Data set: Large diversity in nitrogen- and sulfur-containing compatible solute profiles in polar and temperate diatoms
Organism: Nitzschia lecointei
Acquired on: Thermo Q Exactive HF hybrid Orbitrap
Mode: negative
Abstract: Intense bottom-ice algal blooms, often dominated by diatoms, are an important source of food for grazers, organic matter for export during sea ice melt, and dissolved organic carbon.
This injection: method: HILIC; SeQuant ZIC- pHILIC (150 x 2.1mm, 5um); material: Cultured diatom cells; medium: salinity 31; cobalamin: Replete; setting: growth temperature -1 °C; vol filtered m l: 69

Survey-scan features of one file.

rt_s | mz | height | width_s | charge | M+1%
1012 | 193.073 | 1.0e5 | 8 | - | -
1014 | 96.056 | 1.6e5 | 20 | - | -
1014 | 148.952 | 1.1e5 | 6 | - | -
1014 | 157.012 | 1.1e5 | 4 | - | -
1014 | 206.952 | 9.6e4 | 9 | - | -
1015 | 213.074 | 2.0e5 | 8 | - | -
1015 | 152.046 | 1.5e5 | 28 | - | -
1015 | 115.039 | 1.2e5 | 26 | - | -
1015 | 225.089 | 9.8e4 | 12 | - | -
1016 | 61.005 | 2.8e5 | 20 | - | -
1016 | 133.984 | 1.4e5 | 32 | - | -
1016 | 111.008 | 1.4e5 | 12 | - | -
1016 | 112.998 | 1.4e5 | 26 | - | -
1017 | 171.011 | 1.5e5 | 35 | - | -
1017 | 113.023 | 1.1e5 | 32 | - | -
1019 | 61.027 | 3.3e5 | 25 | - | -
1020 | 222.915 | 1.1e5 | 20 | - | -
1021 | 189.078 | 2.8e5 | 5 | - | -
1021 | 246.930 | 1.5e5 | 6 | - | -
1022 | 171.067 | 6.6e5 | 6 | - | -
1022 | 159.067 | 5.1e5 | 9 | - | -
1022 | 149.046 | 4.2e5 | 5 | - | -
1022 | 186.078 | 3.8e5 | 12 | - | -
1022 | 160.051 | 3.0e5 | 5 | - | -
1022 | 144.056 | 2.8e5 | 29 | - | -
1022 | 172.062 | 2.7e5 | 9 | - | -
1022 | 173.046 | 2.7e5 | 19 | - | -
1022 | 216.089 | 2.4e5 | 9 | - | -
1022 | 116.024 | 2.3e5 | 6 | - | -
1022 | 173.082 | 2.2e5 | 9 | - | -
1022 | 164.046 | 1.9e5 | 10 | - | -
1022 | 139.050 | 1.6e5 | 7 | - | -
1022 | 152.046 | 1.5e5 | 9 | - | -
1022 | 60.973 | 1.3e5 | 9 | - | -
1022 | 150.030 | 1.2e5 | 11 | - | -
1022 | 190.974 | 1.2e5 | 8 | - | -
1024 | 134.071 | 1.2e5 | 8 | - | -
1024 | 280.906 | 1.1e5 | 11 | - | -
1025 | 61.998 | 1.6e5 | 11 | - | -
1027 | 130.040 | 6.5e5 | 6 | - | -
1027 | 131.035 | 6.4e5 | 6 | - | -
1027 | 123.055 | 5.5e5 | 6 | - | -
1027 | 175.062 | 5.5e5 | 9 | - | -
1027 | 110.035 | 5.0e5 | 4 | - | -
1027 | 157.051 | 5.0e5 | 7 | - | -
1027 | 107.024 | 4.6e5 | 4 | - | -
1027 | 147.067 | 4.1e5 | 7 | - | -
1027 | 121.040 | 3.2e5 | 11 | - | -
1027 | 93.008 | 3.2e5 | 10 | - | -
1027 | 111.055 | 3.1e5 | 6 | - | -
1027 | 166.061 | 2.8e5 | 9 | - | -
1027 | 187.062 | 2.7e5 | 11 | - | -
1027 | 202.073 | 2.6e5 | 10 | - | -
1027 | 190.073 | 2.5e5 | 10 | - | -
1027 | 146.071 | 2.4e5 | 25 | - | -
1027 | 133.040 | 2.3e5 | 19 | - | -
1027 | 94.029 | 2.0e5 | 8 | - | -
1027 | 113.035 | 1.8e5 | 11 | - | -
1027 | 140.046 | 1.8e5 | 6 | - | -
1027 | 146.035 | 1.6e5 | 9 | - | -
1027 | 88.003 | 1.4e5 | 11 | - | -
1027 | 133.059 | 1.2e5 | 12 | - | -
1027 | 228.070 | 1.2e5 | 9 | - | -
1027 | 165.040 | 1.2e5 | 13 | - | -
1027 | 65.997 | 4.0e5 | 36 | - | -
1027 | 114.055 | 1.2e5 | 11 | - | -
1027 | 100.003 | 1.0e5 | 9 | - | -
1028 | 161.045 | 2.9e5 | 11 | - | -
1030 | 60.967 | 3.4e5 | 10 | - | -
1030 | 128.034 | 2.2e5 | 41 | - | -
1030 | 214.080 | 2.1e5 | 39 | - | -
1031 | 227.426 | 2.1e5 | 28 | - | -
1031 | 99.008 | 1.1e5 | 16 | - | -
1031 | 174.974 | 9.0e4 | 8 | - | -
1034 | 95.979 | 1.6e5 | 24 | - | -
1034 | 339.904 | 1.1e5 | 6 | - | -
1035 | 176.932 | 1.8e5 | 64 | - | -
1035 | 190.974 | 1.3e5 | 14 | - | -
1036 | 61.115 | 5.7e5 | 30 | - | -
1036 | 60.974 | 1.8e5 | 13 | - | -
1036 | 173.083 | 1.8e5 | 14 | - | -
1036 | 96.056 | 1.5e5 | 17 | - | -
1036 | 112.039 | 8.6e4 | 7 | - | -
1038 | 60.978 | 2.4e5 | 23 | - | -
1039 | 186.078 | 3.8e5 | 8 | - | -
1039 | 177.078 | 2.7e5 | 7 | - | -
1039 | 120.019 | 1.3e5 | 21 | - | -
1039 | 203.093 | 1.3e5 | 12 | - | -
1039 | 108.039 | 1.1e5 | 13 | - | -
1040 | 94.029 | 1.8e5 | 11 | - | -
1040 | 184.062 | 1.8e5 | 9 | - | -
1040 | 137.940 | 1.3e5 | 35 | - | -
1041 | 69.008 | 2.0e5 | 7 | - | -
1041 | 188.954 | 1.4e5 | 56 | - | -
1041 | 114.055 | 1.3e5 | 27 | - | -
1043 | 66.009 | 5.6e5 | 10 | - | -
1043 | 125.035 | 3.5e5 | 13 | - | -
1043 | 116.024 | 2.3e5 | 16 | - | -
1044 | 227.423 | 1.9e5 | 18 | - | -
1044 | 61.009 | 1.5e5 | 10 | - | -
1044 | 133.051 | 5.4e5 | 13 | - | -
1044 | 124.051 | 4.5e5 | 16 | - | -
1044 | 189.078 | 3.9e5 | 6 | - | -
1044 | 146.035 | 2.6e5 | 10 | - | -
1044 | 202.073 | 2.3e5 | 11 | - | -
1044 | 173.046 | 2.1e5 | 15 | - | -
1044 | 113.034 | 1.9e5 | 9 | - | -
1044 | 216.089 | 1.9e5 | 14 | - | -
1044 | 60.973 | 1.9e5 | 9 | - | -
1044 | 140.046 | 1.9e5 | 11 | - | -
1044 | 72.992 | 1.9e5 | 41 | - | -
1044 | 67.029 | 1.8e5 | 7 | - | -
1044 | 166.061 | 1.8e5 | 13 | - | -
1044 | 152.046 | 1.7e5 | 16 | - | -
1044 | 110.043 | 1.7e5 | 46 | - | -
1044 | 135.055 | 1.5e5 | 27 | - | -
1044 | 165.077 | 1.4e5 | 8 | - | -
1044 | 100.039 | 1.4e5 | 16 | - | -
1044 | 73.028 | 1.2e5 | 7 | - | -
1044 | 127.050 | 9.7e4 | 9 | - | -
1046 | 61.017 | 6.3e5 | 9 | - | -
1046 | 201.078 | 1.6e5 | 9 | - | -
1047 | 61.027 | 3.0e5 | 9 | - | -
1047 | 214.080 | 2.8e5 | 15 | - | -
1047 | 134.981 | 1.3e5 | 31 | - | -
1047 | 138.019 | 9.3e4 | 6 | - | -
1048 | 121.028 | 1.4e5 | 26 | - | -
1049 | 88.003 | 1.0e5 | 13 | - | -
1050 | 61.005 | 2.8e5 | 7 | - | -
1051 | 166.054 | 1.2e5 | 10 | - | -
1052 | 61.027 | 2.8e5 | 6 | - | -
1054 | 99.008 | 1.2e5 | 10 | - | -
1054 | 101.060 | 9.2e4 | 15 | - | -
1055 | 246.930 | 1.7e5 | 91 | - | -
1055 | 171.012 | 1.5e5 | 12 | - | -
1056 | 61.010 | 1.7e5 | 10 | - | -
1057 | 198.078 | 2.4e5 | 27 | - | -
1057 | 128.034 | 1.3e5 | 8 | - | -
1057 | 185.083 | 9.9e4 | 7 | - | -
1058 | 238.948 | 1.9e5 | 75 | - | -
1059 | 206.163 | 1.2e5 | 9 | - | -
1060 | 227.428 | 2.0e5 | 40 | - | -
1060 | 190.974 | 1.4e5 | 11 | - | -
1061 | 121.028 | 1.7e5 | 56 | - | -
1061 | 201.078 | 1.5e5 | 17 | - | -
1062 | 131.035 | 6.5e5 | 13 | - | -
1062 | 89.013 | 1.0e5 | 6 | - | -
1063 | 122.035 | 6.5e5 | 13 | - | -
1063 | 61.002 | 5.5e5 | 8 | - | -
1063 | 61.115 | 5.3e5 | 21 | - | -
1063 | 150.066 | 5.0e5 | 14 | - | -
1063 | 107.043 | 4.7e5 | 21 | - | -
1063 | 65.997 | 4.5e5 | 10 | - | -
1063 | 123.055 | 4.2e5 | 30 | - | -
1063 | 95.024 | 4.0e5 | 16 | - | -
1063 | 111.055 | 3.8e5 | 14 | - | -
1063 | 162.066 | 3.4e5 | 15 | - | -
1063 | 61.027 | 3.0e5 | 32 | - | -
1063 | 97.040 | 2.9e5 | 19 | - | -
1063 | 114.019 | 2.9e5 | 16 | - | -
1063 | 69.008 | 2.6e5 | 14 | - | -
1063 | 214.080 | 2.4e5 | 52 | - | -
1063 | 160.051 | 2.1e5 | 37 | - | -
1063 | 173.046 | 2.1e5 | 19 | - | -
1063 | 164.046 | 1.8e5 | 24 | - | -
1063 | 174.067 | 1.7e5 | 9 | - | -
1063 | 133.040 | 1.6e5 | 20 | - | -
1063 | 98.035 | 1.5e5 | 14 | - | -
1063 | 94.029 | 1.5e5 | 9 | - | -
1063 | 249.970 | 1.4e5 | 39 | - | -
1063 | 84.008 | 1.3e5 | 18 | - | -
1063 | 112.039 | 1.1e5 | 11 | - | -
1064 | 140.046 | 1.6e5 | 25 | - | -
1064 | 225.089 | 1.2e5 | 5 | - | -
1065 | 63.999 | 1.5e5 | 9 | - | -
1065 | 112.998 | 1.4e5 | 54 | - | -
1065 | 73.028 | 1.1e5 | 7 | - | -
1066 | 134.071 | 1.7e5 | 20 | - | -
1066 | 94.004 | 1.6e5 | 14 | - | -
1066 | 222.915 | 1.4e5 | 16 | - | -
1066 | 72.008 | 1.3e5 | 8 | - | -
1066 | 228.089 | 1.1e5 | 7 | - | -
1068 | 66.009 | 5.1e5 | 9 | - | -
1068 | 176.932 | 1.8e5 | 49 | - | -
1068 | 152.046 | 1.8e5 | 13 | - | -
1068 | 210.078 | 1.5e5 | 9 | - | -
1068 | 84.019 | 1.4e5 | 10 | - | -
1068 | 133.984 | 1.3e5 | 10 | - | -
1068 | 114.055 | 1.3e5 | 20 | - | -
1068 | 72.992 | 1.3e5 | 12 | - | -
1069 | 61.998 | 1.8e5 | 12 | - | -
1069 | 190.974 | 9.3e4 | 9 | - | -
1070 | 107.024 | 4.7e5 | 14 | - | -
1070 | 124.051 | 3.4e5 | 13 | - | -
1070 | 113.035 | 2.2e5 | 11 | - | -
1070 | 150.030 | 1.5e5 | 10 | - | -
1070 | 165.040 | 8.7e4 | 9 | - | -
1071 | 101.060 | 1.4e5 | 12 | - | -
1071 | 128.034 | 1.3e5 | 4 | - | -
1071 | 133.059 | 1.3e5 | 21 | - | -
